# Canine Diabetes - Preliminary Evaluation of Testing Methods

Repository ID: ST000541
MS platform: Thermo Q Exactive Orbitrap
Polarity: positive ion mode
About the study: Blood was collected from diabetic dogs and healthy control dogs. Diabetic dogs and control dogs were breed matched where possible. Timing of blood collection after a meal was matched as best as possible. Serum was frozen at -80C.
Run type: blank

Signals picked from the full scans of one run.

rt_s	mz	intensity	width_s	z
243	142.962	1.1e5	9	-
245	129.054	1.3e5	6	-
249	129.054	1.5e5	5	-
249	257.247	6.6e4	211	-
251	232.927	6.8e4	303	-
252	129.054	1.3e5	5	-
253	151.096	1.3e5	6	-
253	173.078	3.5e5	6	-
254	142.962	1.0e5	11	-
257	125.002	2.8e5	256	-
257	129.054	1.3e5	2	-
258	129.054	1.4e5	4	-
260	115.970	6.8e4	234	-
262	129.054	1.2e5	2	-
262	164.948	2.4e5	251	-
263	152.997	2.5e5	250	-
263	142.962	1.0e5	7	-
263	118.963	6.6e4	228	-
264	129.054	1.2e5	3	-
264	134.958	9.9e4	249	-
269	142.962	9.1e4	2	-
269	129.054	1.3e5	6	-
270	142.961	9.2e4	1	1
271	129.054	1.1e5	1	-
274	142.962	1.0e5	19	-
274	106.992	2.1e5	261	-
274	129.054	1.3e5	3	-
275	86.993	1.0e5	253	-
275	116.947	8.0e4	295	-
276	97.008	1.8e5	253	-
276	200.947	7.2e4	219	-
277	146.937	1.1e5	253	-
277	105.003	3.1e5	245	-
279	99.003	3.7e5	257	-
280	106.963	8.9e4	212	-
280	129.054	1.3e5	9	-
282	132.998	1.0e5	229	-
283	134.987	2.7e5	258	-
284	129.054	1.2e5	3	-
286	129.054	1.2e5	1	-
288	129.054	1.2e5	3	-
289	129.054	1.2e5	3	-
290	142.961	9.2e4	3	-
292	129.054	1.1e5	2	-
292	142.961	9.2e4	2	-
293	114.971	9.4e4	301	-
293	129.053	1.2e5	4	-
294	142.962	1.0e5	2	-
295	104.523	1.7e5	1	-
295	142.989	6.7e4	182	-
295	142.961	9.8e4	1	-
296	142.961	9.2e4	3	-
297	129.054	1.3e5	6	-
301	129.054	1.1e5	2	-
301	129.054	1.2e5	3	-
303	142.962	1.0e5	8	-
304	129.054	1.1e5	2	-
306	129.054	1.2e5	1	-
307	129.054	1.3e5	1	-
309	129.053	1.3e5	6	-
309	83.022	4.6e5	262	-
310	129.054	1.2e5	6	-
310	142.962	9.8e4	22	-
310	151.009	7.3e4	207	-
312	192.965	6.6e4	211	-
312	126.998	4.6e5	253	-
313	144.961	1.8e5	232	-
313	200.972	1.4e5	302	-
314	164.970	1.0e5	214	-
314	138.991	1.0e5	184	-
314	163.003	9.0e4	170	-
316	129.054	1.1e5	2	-
316	166.986	3.3e5	195	-
318	129.054	1.2e5	2	-
320	129.054	1.1e5	2	-
321	129.054	1.1e5	2	-
323	129.054	1.1e5	3	-
324	129.054	1.1e5	3	-
326	121.072	1.7e5	231	-
326	129.053	1.1e5	5	-
327	93.015	1.4e5	22	-
329	81.014	1.0e5	316	-
330	142.962	9.9e4	6	-
333	129.054	1.1e5	12	-
334	142.962	9.1e4	3	-
334	107.033	7.9e4	305	-
337	142.961	8.9e4	4	-
339	187.986	1.1e5	315	-
340	142.962	9.0e4	10	-
343	88.521	7.7e4	53	-
344	98.984	3.3e5	438	-
345	167.977	1.4e5	337	-
349	104.523	1.1e5	59	-
349	90.548	7.4e4	15	-
349	142.962	8.9e4	5	-
352	177.957	7.4e4	85	-
353	195.968	9.7e4	64	-
353	90.503	7.9e4	5	-
354	129.052	1.3e5	63	-
354	151.035	2.7e5	351	-
